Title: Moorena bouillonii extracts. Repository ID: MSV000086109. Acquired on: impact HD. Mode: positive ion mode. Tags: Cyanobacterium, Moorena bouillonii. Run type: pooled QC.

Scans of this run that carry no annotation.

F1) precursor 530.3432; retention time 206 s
375.1642  3,
384.2908  2,
385.2825  1,
410.2666  1,
428.2774  2,
429.2692  1,
442.2873  7,
443.2909  2,
460.3017  1,
530.3425  100

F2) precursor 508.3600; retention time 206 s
122.0352  10,
161.0735  31,
178.1028  100,
179.1057  11,
266.1601  38,
356.2513  13,
444.3037  21,
453.2117  11,
476.3307  37,
477.3411  10

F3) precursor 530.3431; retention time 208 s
306.1909  1,
319.0948  2,
375.1634  6,
376.1635  1,
432.2331  1,
442.2878  8,
443.2997  3,
461.3045  2,
530.3429  100

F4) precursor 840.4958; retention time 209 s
156.0806  33,
213.1431  23,
270.1920  39,
359.1355  22,
397.2985  100,
398.3071  20,
444.1905  59,
445.1948  16,
571.2931  42,
840.4891  14

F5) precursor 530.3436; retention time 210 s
292.1755  1,
306.1969  2,
319.1008  2,
375.1658  6,
376.1637  1,
410.2550  1,
432.2370  1,
442.2881  9,
443.2953  2,
530.3425  100

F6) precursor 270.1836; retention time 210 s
158.0484  28,
172.0664  100,
173.0716  14,
270.1841  64

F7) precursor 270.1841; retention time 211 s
158.0489  25,
172.0665  100,
173.0693  6,
270.1840  52

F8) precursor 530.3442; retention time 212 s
319.0962  6,
375.1623  14,
376.1695  4,
431.2257  6,
442.2873  6,
443.2884  7,
460.3078  3,
528.2733  4,
530.3417  100

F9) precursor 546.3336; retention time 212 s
263.0309  11,
319.0974  35,
320.1013  8,
375.1665  100,
376.1682  18,
431.2292  34,
432.2319  6,
487.2950  10,
488.2996  6,
509.2767  21

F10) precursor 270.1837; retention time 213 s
158.0499  36,
172.0665  100,
173.0680  6,
270.1838  53

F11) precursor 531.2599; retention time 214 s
313.2900  3,
319.0983  6,
375.1663  15,
376.1683  4,
431.2361  4,
529.2827  4,
531.2601  100

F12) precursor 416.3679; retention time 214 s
283.2500  15,
284.2534  6,
297.2676  100,
298.2711  22,
299.2740  4,
416.3678  10

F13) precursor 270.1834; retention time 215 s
123.0528  4,
158.0507  18,
159.0510  7,
172.0664  100,
173.0677  6,
270.1833  61

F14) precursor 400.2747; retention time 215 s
81.0392  6,
113.9371  6,
115.9325  7,
146.0941  5,
159.0954  6,
161.1110  7,
165.0700  5,
247.9165  5,
283.2499  8,
400.2765  100

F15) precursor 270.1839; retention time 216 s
95.0543  4,
158.0494  29,
171.0577  7,
172.0667  100,
173.0684  9,
270.1826  42

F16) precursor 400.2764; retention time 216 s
105.0402  5,
115.9325  14,
133.9464  11,
135.0934  5,
283.2509  15,
298.9666  6,
309.2700  7,
398.2579  6,
400.2757  100

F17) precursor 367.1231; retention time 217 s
87.9919  5,
148.0014  56,
165.0506  5,
166.0558  7,
218.0803  20,
219.0871  100,
220.0909  22,
251.0654  5

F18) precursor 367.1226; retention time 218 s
116.0263  5,
148.0023  38,
218.0811  17,
219.0870  100,
220.0911  19,
251.0608  5

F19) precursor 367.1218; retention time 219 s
116.0264  4,
148.0021  42,
218.0788  14,
219.0870  100,
220.0915  17,
251.0635  6

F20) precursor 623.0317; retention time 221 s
331.9442  11,
393.9639  20,
413.9722  14,
415.9668  12,
455.9835  18,
475.9901  21,
477.9860  33,
540.0040  90,
558.0149  30,
623.0318  100

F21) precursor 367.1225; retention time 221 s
116.0276  5,
148.0015  33,
149.0050  6,
218.0809  14,
219.0878  100,
220.0912  14

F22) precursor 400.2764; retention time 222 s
83.0185  4,
115.9330  14,
133.9444  7,
400.2756  100

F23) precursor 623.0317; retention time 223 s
331.9443  10,
393.9643  21,
413.9711  14,
415.9660  13,
455.9835  20,
475.9896  21,
477.9849  38,
540.0043  92,
558.0150  30,
623.0311  100

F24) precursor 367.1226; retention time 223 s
148.0014  44,
218.0788  14,
219.0874  100,
220.0915  14,
324.3152  4

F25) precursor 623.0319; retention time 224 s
393.9641  17,
413.9706  12,
415.9665  11,
455.9832  16,
475.9888  17,
477.9860  34,
540.0040  86,
541.0065  10,
558.0151  28,
623.0310  100

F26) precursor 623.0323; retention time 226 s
331.9451  10,
393.9644  20,
413.9716  11,
415.9672  12,
455.9829  17,
475.9901  19,
477.9858  35,
540.0046  89,
558.0156  29,
623.0320  100

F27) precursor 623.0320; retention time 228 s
331.9450  10,
393.9641  17,
413.9709  11,
415.9667  11,
455.9831  15,
475.9902  18,
477.9851  33,
540.0043  85,
558.0153  27,
623.0318  100

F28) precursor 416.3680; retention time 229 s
88.0445  5,
114.0642  10,
132.0770  74,
133.0804  7,
150.0900  6,
311.2836  100,
312.2881  21,
416.3683  26

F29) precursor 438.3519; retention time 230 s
88.0433  2,
132.0775  58,
133.0817  4,
151.0513  2,
165.0697  4,
435.3323  3,
438.3505  100

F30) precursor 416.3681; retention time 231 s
114.0641  14,
132.0771  82,
133.0798  5,
150.0895  7,
311.2843  100,
312.2879  22,
416.3680  24

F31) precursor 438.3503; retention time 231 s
88.0461  4,
132.0772  49,
133.0769  4,
135.0908  6,
165.0682  7,
166.0711  6,
195.0862  4,
438.3499  100

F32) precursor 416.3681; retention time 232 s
88.0455  6,
114.0643  10,
132.0769  79,
133.0806  4,
150.0897  8,
311.2836  100,
312.2881  23,
313.2900  4,
416.3694  28

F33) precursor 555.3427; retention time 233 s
133.0649  1,
219.0832  1,
483.2438  1,
484.2557  2,
516.2489  2,
517.2421  1,
518.2502  1,
553.3250  1,
553.3841  1,
555.3423  100

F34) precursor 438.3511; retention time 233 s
121.0742  6,
132.0770  58,
133.0785  9,
135.0916  6,
151.0532  6,
165.0725  10,
191.0865  8,
435.3332  6,
436.2921  6,
438.3504  100

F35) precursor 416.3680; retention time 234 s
114.0643  7,
132.0770  76,
133.0810  7,
150.0884  5,
311.2838  100,
312.2869  24,
416.3674  24

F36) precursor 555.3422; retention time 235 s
116.0261  2,
483.2455  2,
484.2599  1,
516.2490  2,
553.4120  1,
555.3419  100

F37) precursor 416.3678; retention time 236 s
114.0640  9,
132.0770  75,
133.0803  7,
150.0896  10,
311.2841  100,
312.2880  24,
416.3662  24

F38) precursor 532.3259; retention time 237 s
102.0632  10,
243.1596  28,
311.2845  100,
312.2875  25,
336.2193  9,
408.3356  8,
532.3246  27

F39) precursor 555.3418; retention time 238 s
181.0623  1,
319.1500  1,
483.2455  2,
484.2562  1,
485.2607  1,
516.2445  3,
517.2438  2,
555.3426  100

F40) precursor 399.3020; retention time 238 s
147.0939  4,
267.1534  3,
297.2679  3,
303.1714  3,
397.2527  37,
399.3013  100

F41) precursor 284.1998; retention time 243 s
145.0773  5,
158.0502  41,
172.0670  100,
173.0692  7,
184.0667  6,
267.1508  6,
284.2000  78

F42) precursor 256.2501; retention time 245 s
74.0632  12,
121.0751  5,
256.2495  100

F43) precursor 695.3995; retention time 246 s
265.1265  2,
279.1434  4,
311.2852  4,
312.2919  2,
439.2255  17,
440.2312  4,
441.2338  1,
521.2998  2,
693.4651  1,
695.3991  100

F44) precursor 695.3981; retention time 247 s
265.1320  1,
279.1432  4,
311.2859  2,
312.2917  1,
439.2243  13,
440.2242  3,
521.3043  3,
522.3104  1,
692.5117  1,
695.4001  100

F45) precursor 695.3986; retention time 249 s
279.1462  5,
311.2870  9,
439.2260  18,
521.3069  3,
693.3696  3,
695.3976  100

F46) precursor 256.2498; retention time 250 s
74.0271  2,
88.0444  10,
102.0628  11,
116.0806  5,
130.0979  2,
144.1145  2,
158.1322  2,
172.1497  2,
186.1652  2,
256.2495  100

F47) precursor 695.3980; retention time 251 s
265.1304  3,
279.1487  4,
311.2851  9,
439.2276  9,
483.2368  3,
521.3080  3,
695.3992  100

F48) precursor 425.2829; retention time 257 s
311.2833  100,
312.2833  9,
425.2831  61

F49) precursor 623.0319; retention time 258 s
331.9447  11,
393.9638  20,
413.9711  13,
415.9668  11,
455.9841  17,
475.9904  21,
477.9859  34,
540.0041  88,
558.0154  27,
623.0321  100

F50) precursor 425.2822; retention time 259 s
151.0522  3,
311.2848  39,
312.2893  7,
367.2206  5,
425.2819  100

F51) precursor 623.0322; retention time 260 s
331.9448  10,
393.9644  18,
413.9707  10,
415.9669  11,
455.9831  15,
475.9899  18,
477.9858  31,
540.0046  82,
558.0152  27,
623.0317  100

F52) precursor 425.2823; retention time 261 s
151.0549  4,
311.2805  25,
312.2873  5,
338.2236  5,
367.2162  5,
425.2813  100

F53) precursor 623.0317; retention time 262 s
331.9449  11,
393.9643  20,
413.9721  12,
415.9666  12,
455.9849  18,
475.9897  21,
477.9858  36,
540.0041  92,
558.0152  32,
623.0315  100

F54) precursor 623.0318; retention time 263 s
393.9638  17,
413.9705  11,
415.9680  11,
455.9825  15,
475.9911  17,
477.9861  29,
540.0042  79,
541.0060  8,
558.0144  25,
623.0316  100

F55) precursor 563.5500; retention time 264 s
83.0528  11,
97.0718  11,
111.0896  8,
121.0745  9,
128.0842  8,
247.2269  21,
248.2325  8,
265.2380  30,
282.2677  100,
283.2712  16

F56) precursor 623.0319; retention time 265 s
393.9649  17,
413.9710  12,
415.9669  12,
455.9830  17,
475.9898  20,
477.9848  31,
540.0042  84,
541.0071  9,
558.0145  27,
623.0311  100

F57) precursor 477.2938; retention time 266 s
168.0597  5,
208.0945  6,
297.1888  4,
344.1618  12,
345.1658  9,
362.1716  19,
363.1747  6,
474.3076  5,
475.3965  6,
477.2937  100

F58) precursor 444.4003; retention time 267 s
311.2842  100,
312.2868  20,
325.3005  14,
444.3996  9

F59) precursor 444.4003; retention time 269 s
311.2840  100,
312.2876  28,
325.2998  9,
444.3984  13

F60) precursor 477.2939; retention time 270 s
116.0237  3,
344.1587  4,
345.2368  3,
475.3866  5,
477.2937  100

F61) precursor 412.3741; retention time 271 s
311.2854  100,
312.2850  22,
412.3734  13

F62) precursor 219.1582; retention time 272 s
91.0239  9,
119.0590  20,
133.0752  12,
145.0771  9,
147.0952  8,
173.0766  10,
187.0923  9,
203.1251  100,
204.1277  8,
219.1571  68

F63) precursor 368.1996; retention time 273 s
150.0175  8,
203.1259  12,
219.1582  100,
220.1608  17

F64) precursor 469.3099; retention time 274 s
116.0240  2,
219.1563  5,
311.2849  13,
337.2117  2,
368.3452  13,
369.3500  5,
430.1227  2,
432.1826  2,
469.3086  100

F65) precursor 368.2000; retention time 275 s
150.0176  7,
203.1254  12,
219.1576  100,
220.1616  14

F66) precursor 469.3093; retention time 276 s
102.0624  3,
187.0197  3,
219.1586  11,
311.2836  16,
328.3109  7,
368.3457  24,
369.3493  4,
378.1917  4,
430.1219  4,
469.3100  100

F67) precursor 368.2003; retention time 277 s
116.0255  4,
150.0173  6,
203.1250  10,
219.1579  100,
220.1615  14

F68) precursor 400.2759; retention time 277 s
153.0321  7,
171.1154  18,
400.2746  100

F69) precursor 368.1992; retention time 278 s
150.0179  8,
203.1260  10,
219.1579  100,
220.1615  13

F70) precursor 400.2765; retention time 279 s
111.0545  4,
115.9313  4,
153.0316  5,
171.1167  12,
219.1552  7,
283.2520  6,
400.2776  100

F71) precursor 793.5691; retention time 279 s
116.0246  8,
219.1582  33,
229.9579  8,
430.1234  100,
431.1277  14,
432.1242  8,
463.2649  4,
793.5688  85

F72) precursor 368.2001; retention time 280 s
150.0182  9,
203.1256  11,
219.1578  100,
220.1613  15

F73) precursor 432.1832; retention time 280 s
151.0514  6,
154.1011  17,
169.0347  10,
171.1295  7,
182.0445  9,
311.2841  14,
360.2272  16,
396.2061  100,
397.2105  23,
398.2035  30

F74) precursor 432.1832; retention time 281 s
154.1011  7,
169.0332  7,
182.0432  8,
311.2856  7,
360.2273  23,
361.2341  6,
396.2050  100,
397.2090  29,
398.2038  33,
432.1841  5

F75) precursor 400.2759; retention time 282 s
116.0262  6,
171.1156  14,
219.1573  21,
220.1608  6,
400.2760  100

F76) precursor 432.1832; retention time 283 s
154.1007  15,
169.0329  10,
182.0426  12,
311.2867  14,
360.2260  22,
396.2048  100,
397.2093  32,
398.2026  36,
399.2058  6,
432.1849  7

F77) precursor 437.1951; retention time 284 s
154.1005  42,
171.1264  16,
344.1357  33,
345.1435  100,
346.1474  26,
360.1537  24,
396.2067  25,
398.2048  55,
399.2077  23,
437.1969  38

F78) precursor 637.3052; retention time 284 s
147.0940  6,
239.0302  6,
337.0139  26,
393.0797  29,
469.1094  6,
525.1764  41,
526.1810  8,
581.2416  100,
582.2446  31,
637.3066  31

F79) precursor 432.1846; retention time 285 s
154.1004  11,
169.0338  6,
182.0444  7,
311.2846  7,
345.1409  6,
360.2279  12,
361.2319  6,
396.2057  100,
397.2103  22,
398.2032  26

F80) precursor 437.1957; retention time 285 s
154.1002  22,
253.0876  9,
344.1363  30,
345.1429  100,
346.1430  25,
360.1515  11,
396.2047  11,
398.2049  32,
399.2066  10,
437.1958  40

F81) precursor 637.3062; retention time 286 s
147.0935  7,
337.0148  33,
393.0798  36,
394.0831  7,
469.1140  8,
525.1781  42,
526.1816  11,
581.2415  100,
582.2446  34,
637.3060  30

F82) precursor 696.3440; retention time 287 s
337.0145  5,
393.0802  8,
525.1777  11,
581.2426  50,
582.2452  18,
637.3057  37,
638.3096  13,
659.2886  100,
660.2925  23

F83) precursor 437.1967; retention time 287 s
218.0791  9,
219.0875  7,
253.0868  14,
267.0915  7,
343.1277  8,
344.1331  40,
345.1420  100,
346.1457  26,
360.1553  7,
437.1955  36

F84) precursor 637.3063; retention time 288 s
147.0938  8,
337.0149  35,
393.0800  39,
394.0839  7,
469.1148  9,
525.1782  42,
526.1817  12,
581.2420  100,
582.2455  34,
637.3055  28

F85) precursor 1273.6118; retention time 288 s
581.2421  35,
582.2454  11,
637.3057  100,
638.3093  37,
639.3116  8

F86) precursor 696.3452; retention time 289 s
337.0151  5,
393.0807  10,
525.1786  14,
581.2416  62,
582.2454  20,
637.3058  43,
638.3086  16,
659.2881  100,
660.2924  19

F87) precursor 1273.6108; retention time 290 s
581.2424  38,
582.2457  11,
637.3058  100,
638.3093  37,
639.3124  8

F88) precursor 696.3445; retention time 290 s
337.0143  7,
393.0805  11,
525.1779  18,
526.1842  5,
581.2422  73,
582.2457  25,
637.3051  47,
638.3090  19,
659.2880  100,
660.2919  21

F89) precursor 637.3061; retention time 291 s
147.0938  8,
337.0147  39,
393.0800  40,
394.0837  7,
469.1137  10,
525.1781  43,
526.1812  12,
581.2420  100,
582.2452  33,
637.3052  28

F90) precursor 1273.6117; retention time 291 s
581.2422  37,
582.2457  12,
637.3057  100,
638.3092  37,
639.3121  8

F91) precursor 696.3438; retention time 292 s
337.0164  4,
393.0804  10,
525.1778  16,
581.2420  63,
582.2454  19,
637.3055  43,
638.3090  18,
659.2880  100,
660.2913  21

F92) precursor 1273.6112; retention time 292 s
581.2425  38,
582.2457  11,
637.3058  100,
638.3090  37,
639.3125  7

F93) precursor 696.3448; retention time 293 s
337.0156  5,
393.0807  9,
525.1782  15,
581.2422  56,
582.2454  20,
637.3056  37,
638.3089  13,
659.2885  100,
660.2924  21

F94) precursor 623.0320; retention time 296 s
331.9442  9,
393.9644  18,
413.9706  11,
415.9662  12,
455.9824  15,
475.9901  17,
477.9860  28,
540.0043  81,
558.0151  25,
623.0324  100

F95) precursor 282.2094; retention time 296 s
106.0363  5,
134.0719  91,
135.0758  16,
210.1114  15,
211.1177  20,
282.2097  100

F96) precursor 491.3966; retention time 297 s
391.2621  1,
419.3167  2,
420.3096  2,
421.3127  2,
452.3083  3,
489.3411  2,
489.3979  3,
491.3957  100

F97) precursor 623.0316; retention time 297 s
331.9443  10,
393.9644  18,
413.9717  12,
415.9673  10,
455.9826  15,
475.9904  17,
477.9860  33,
540.0040  86,
558.0152  28,
623.0314  100

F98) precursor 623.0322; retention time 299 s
331.9443  10,
393.9639  17,
413.9716  11,
415.9675  12,
455.9834  16,
475.9900  18,
477.9856  31,
540.0042  85,
558.0148  28,
623.0321  100

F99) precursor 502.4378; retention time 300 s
334.2441  100,
335.2470  23,
336.2522  4,
446.3735  73,
447.3782  25,
502.4359  21

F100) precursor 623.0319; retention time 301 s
393.9637  19,
413.9712  12,
415.9665  13,
455.9831  18,
475.9900  19,
477.9854  37,
540.0040  91,
541.0082  11,
558.0145  29,
623.0317  100

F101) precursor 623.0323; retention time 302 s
393.9649  19,
413.9714  12,
415.9659  13,
455.9835  18,
475.9896  19,
477.9857  35,
540.0041  89,
541.0076  11,
558.0154  28,
623.0324  100

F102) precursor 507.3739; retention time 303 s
335.2467  1,
336.2508  2,
365.2076  3,
435.2839  1,
436.2863  1,
448.3840  2,
468.2764  1,
469.2851  1,
505.3502  1,
507.3738  100

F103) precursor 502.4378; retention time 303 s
334.2429  100,
335.2469  23,
446.3737  72,
447.3769  27,
502.4342  24

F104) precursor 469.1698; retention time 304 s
217.0723  5,
250.0541  100,
251.0579  20,
252.0539  5,
343.1259  4,
377.1153  9,
392.1271  13,
435.1804  4,
469.1662  11

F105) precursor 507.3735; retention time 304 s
335.2463  1,
336.2519  2,
365.2140  1,
407.2480  1,
436.2880  1,
447.3792  1,
448.3763  1,
449.3783  1,
504.4470  1,
507.3735  100

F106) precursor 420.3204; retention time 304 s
237.0984  1,
308.1868  1,
334.2086  1,
348.2224  4,
349.2319  14,
350.2375  3,
381.2257  1,
420.3205  100

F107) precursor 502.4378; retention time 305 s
334.2444  100,
335.2480  28,
336.2543  4,
446.3740  76,
447.3769  30,
448.3788  5,
502.4364  22

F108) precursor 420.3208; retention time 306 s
308.1920  2,
334.2102  1,
348.2262  3,
349.2324  16,
350.2350  4,
351.2383  1,
420.3210  100

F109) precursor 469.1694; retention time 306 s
217.0718  5,
250.0543  100,
251.0576  21,
252.0532  4,
377.1150  10,
392.1277  17,
393.1305  6,
469.1677  10

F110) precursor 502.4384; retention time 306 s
334.2446  100,
335.2477  27,
336.2560  4,
446.3742  80,
447.3784  31,
448.3797  4,
502.4391  20

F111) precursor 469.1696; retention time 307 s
217.0720  5,
250.0543  100,
251.0574  19,
252.0516  4,
377.1159  11,
392.1275  17,
393.1310  5,
469.1683  9

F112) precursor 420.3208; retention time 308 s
114.0992  1,
308.1921  2,
334.2085  1,
348.2251  4,
349.2318  15,
350.2327  2,
420.3203  100

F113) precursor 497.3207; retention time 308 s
187.0182  8,
334.2423  46,
381.2916  19,
382.2886  6,
407.1216  7,
437.2966  100,
438.3008  28,
439.3064  5,
446.3725  15,
497.3189  26

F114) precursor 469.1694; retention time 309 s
250.0540  100,
251.0574  17,
252.0531  5,
377.1153  11,
392.1272  16,
393.1311  5,
469.1670  9

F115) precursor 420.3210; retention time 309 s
114.1013  1,
237.1003  1,
308.1903  2,
309.1943  1,
334.2086  1,
348.2240  2,
349.2311  14,
350.2371  3,
351.2395  1,
420.3206  100

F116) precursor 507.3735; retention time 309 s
335.2479  1,
336.2475  1,
365.2079  2,
407.2494  1,
436.2933  1,
448.3795  1,
468.2773  1,
505.2914  1,
505.3756  1,
507.3741  100

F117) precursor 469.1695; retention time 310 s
217.0714  6,
250.0542  100,
251.0571  21,
252.0512  5,
377.1164  9,
392.1269  17,
393.1303  6,
469.1683  9

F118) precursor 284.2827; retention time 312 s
95.0556  4,
134.0723  25,
135.0739  5,
210.1118  4,
211.1190  7,
240.2522  5,
243.1181  4,
282.2073  33,
284.2836  100
